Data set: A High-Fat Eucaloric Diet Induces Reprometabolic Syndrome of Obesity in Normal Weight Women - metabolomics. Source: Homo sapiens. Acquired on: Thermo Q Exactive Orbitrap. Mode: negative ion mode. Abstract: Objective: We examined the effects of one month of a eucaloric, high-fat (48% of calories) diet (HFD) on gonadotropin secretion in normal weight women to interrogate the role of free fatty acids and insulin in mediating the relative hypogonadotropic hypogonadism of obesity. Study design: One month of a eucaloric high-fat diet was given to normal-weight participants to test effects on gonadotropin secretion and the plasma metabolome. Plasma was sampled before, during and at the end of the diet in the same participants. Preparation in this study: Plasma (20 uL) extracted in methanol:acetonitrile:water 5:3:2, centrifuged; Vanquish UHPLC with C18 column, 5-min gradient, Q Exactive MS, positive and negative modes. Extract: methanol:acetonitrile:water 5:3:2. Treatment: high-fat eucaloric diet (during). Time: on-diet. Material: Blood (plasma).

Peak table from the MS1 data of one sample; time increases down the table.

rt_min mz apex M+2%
0.60 125.000 7.5e4 -
0.60 293.993 7.0e4 -
0.60 229.952 6.8e4 -
0.60 152.937 6.7e4 -
0.60 188.949 6.6e4 -
0.60 169.952 6.4e4 -
0.60 119.024 6.3e4 -
0.60 132.056 6.3e4 -
0.60 142.050 6.1e4 -
0.60 145.050 5.9e4 -
0.60 99.007 5.9e4 -
0.60 189.087 5.8e4 -
0.60 128.045 5.3e4 -
0.60 100.925 5.2e4 -
0.60 104.024 4.7e4 -
0.60 326.088 3.8e5 -
0.60 157.900 3.5e5 -
0.60 171.077 3.3e5 -
0.60 133.049 2.3e5 -
0.60 204.981 2.2e5 -
0.60 157.011 2.0e5 -
0.60 73.969 1.9e5 -
0.60 98.965 1.7e5 -
0.60 143.045 1.4e5 -
0.60 329.088 1.2e5 -
0.60 201.038 1.2e5 -
0.60 124.039 1.0e5 -
0.60 155.034 5.2e4 -
0.61 187.097 1.2e5 -
0.61 343.067 1.2e5 -
0.61 105.959 1.0e5 -
0.61 94.028 8.6e4 -
0.61 315.072 7.3e4 -
0.62 172.957 3.4e5 -
0.62 159.893 3.3e5 -
0.62 321.966 3.1e5 -
0.62 331.995 2.5e5 -
0.62 164.895 2.0e5 -
0.62 161.893 1.9e5 -
0.62 158.892 1.8e5 -
0.62 161.986 1.7e5 -
0.62 191.001 1.5e5 -
0.62 194.905 1.4e5 -
0.62 255.088 1.3e5 -
0.62 260.999 1.2e5 -
0.62 240.871 1.1e5 -
0.62 84.989 1.1e5 -
0.62 383.967 8.9e4 -
0.62 323.963 8.1e4 -
0.62 95.979 7.8e4 -
0.62 630.992 4.6e4 -
0.62 154.946 4.4e4 -
0.62 171.498 4.2e4 -
0.62 236.870 4.0e4 -
0.62 151.984 2.5e4 -
0.62 100.998 9.1e4 -
0.62 230.992 8.3e4 -
0.62 150.022 6.2e4 -
0.62 84.950 3.7e4 -
0.63 121.028 2.7e5 -
0.63 343.104 7.4e4 -
0.63 246.008 6.5e4 -
0.63 167.043 2.4e5 -
0.63 233.012 1.7e5 -
0.63 243.039 1.6e5 -
0.63 292.059 1.6e5 -
0.63 411.005 1.5e5 -
0.63 181.965 1.3e5 -
0.63 493.073 1.0e5 -
0.63 79.956 1.0e5 -
0.63 249.021 9.9e4 -
0.63 206.996 7.9e4 -
0.63 223.932 7.4e4 -
0.63 274.141 6.9e4 -
0.63 244.976 6.8e4 -
0.63 125.006 6.1e4 -
0.63 475.100 5.4e4 -
0.63 265.021 5.0e4 -
0.63 114.038 2.8e4 -
0.64 146.058 2.7e5 -
0.64 120.011 2.3e5 -
0.64 254.044 9.7e4 -
0.64 152.001 8.7e4 -
0.64 163.024 7.7e4 -
0.64 275.018 5.9e4 -
0.64 267.073 4.3e4 -
0.64 148.061 3.9e4 -
0.64 296.992 3.9e4 -
0.64 172.022 3.8e4 -
0.64 175.024 3.8e5 -
0.64 213.049 3.5e5 -
0.64 117.018 3.4e5 -
0.64 213.017 3.1e5 -
0.64 130.050 2.9e5 -
0.64 193.035 2.4e5 -
0.64 95.012 2.3e5 -
0.64 247.023 1.8e5 -
0.64 141.018 1.7e5 -
0.64 300.076 1.7e5 -
0.64 357.104 1.3e5 -
0.64 344.075 1.3e5 -
0.64 73.028 1.3e5 -
0.64 353.061 1.3e5 -
0.64 299.098 1.3e5 -
0.64 218.067 1.1e5 -
0.64 83.012 9.7e4 -
0.64 87.044 9.2e4 -
0.64 443.093 8.7e4 -
0.64 271.067 8.6e4 -
0.64 304.000 8.2e4 -
0.64 115.002 8.2e4 -
0.64 237.061 7.4e4 -
0.64 342.140 7.3e4 -
0.64 424.032 7.2e4 -
0.64 395.096 7.1e4 -
0.64 347.108 7.0e4 -
0.64 296.099 6.8e4 -
0.64 222.062 6.8e4 -
0.64 159.077 6.5e4 -
0.64 320.158 5.9e4 -
0.64 99.044 5.5e4 -
0.64 107.034 5.5e4 -
0.64 168.066 4.8e4 -
0.64 226.056 4.7e4 -
0.64 461.085 4.1e4 -
0.64 387.115 3.7e4 -
0.64 255.072 3.6e4 -
0.64 321.947 3.6e4 -
0.64 93.008 2.9e4 -
0.65 125.023 2.9e5 -
0.65 218.997 2.4e5 -
0.65 358.115 2.3e5 -
0.65 99.007 1.6e5 -
0.65 434.107 1.6e5 -
0.65 165.040 1.3e5 -
0.65 307.115 1.0e5 -
0.65 132.065 7.6e4 -
0.65 381.102 7.5e4 -
0.65 241.999 7.5e4 -
0.65 186.038 6.6e4 -
0.65 116.045 6.5e4 -
0.65 97.028 6.4e4 -
0.65 156.027 5.7e4 -
0.65 355.136 5.4e4 -
0.65 341.109 4.5e4 -
0.65 242.052 4.2e4 -
0.65 287.086 4.0e4 -
0.65 527.067 3.8e4 -
0.65 164.038 3.7e4 -
0.65 253.057 3.5e4 -
0.65 231.028 3.1e4 -
0.66 102.055 1.9e5 -
0.66 357.083 8.8e4 -
0.66 151.060 7.7e4 -
0.66 282.120 6.1e4 -
0.66 487.000 3.3e4 -
0.66 321.081 2.9e4 -
0.66 366.109 1.1e5 -
0.66 261.059 4.7e4 -
0.66 187.022 2.8e4 -
0.67 220.119 1.8e5 -
0.67 199.037 1.7e5 -
0.67 196.074 1.6e5 -
0.67 306.168 1.5e5 -
0.67 277.074 1.2e5 -
0.67 340.161 1.2e5 -
0.67 386.167 1.0e5 -
0.67 162.076 8.9e4 -
0.67 109.028 8.4e4 -
0.67 142.050 6.2e4 -
0.67 262.987 5.9e4 -
0.67 247.044 4.5e4 -
0.67 547.170 4.1e4 -
0.67 92.006 3.0e4 -
0.67 98.954 3.0e4 -
0.67 124.039 2.4e4 -
0.67 173.092 1.9e5 -
0.67 151.025 1.7e5 -
0.67 134.027 1.1e5 -
0.67 222.098 6.4e4 -
0.67 151.039 3.0e4 -
0.68 197.067 2.7e5 -
0.68 128.070 2.3e5 -
0.68 203.997 1.5e5 -
0.68 328.108 1.5e5 -
0.68 157.086 1.1e5 -
0.68 207.051 1.1e5 -
0.68 219.051 1.1e5 -
0.68 194.045 1.1e5 -
0.68 248.054 9.9e4 -
0.68 289.068 9.8e4 -
0.68 279.039 9.0e4 -
0.68 245.078 7.5e4 -
0.68 184.058 7.2e4 -
0.68 137.023 7.2e4 -
0.68 145.086 5.8e4 -
0.68 150.039 5.8e4 -
0.68 165.019 3.1e4 -
0.68 463.094 2.7e4 -
0.69 171.946 2.5e5 -
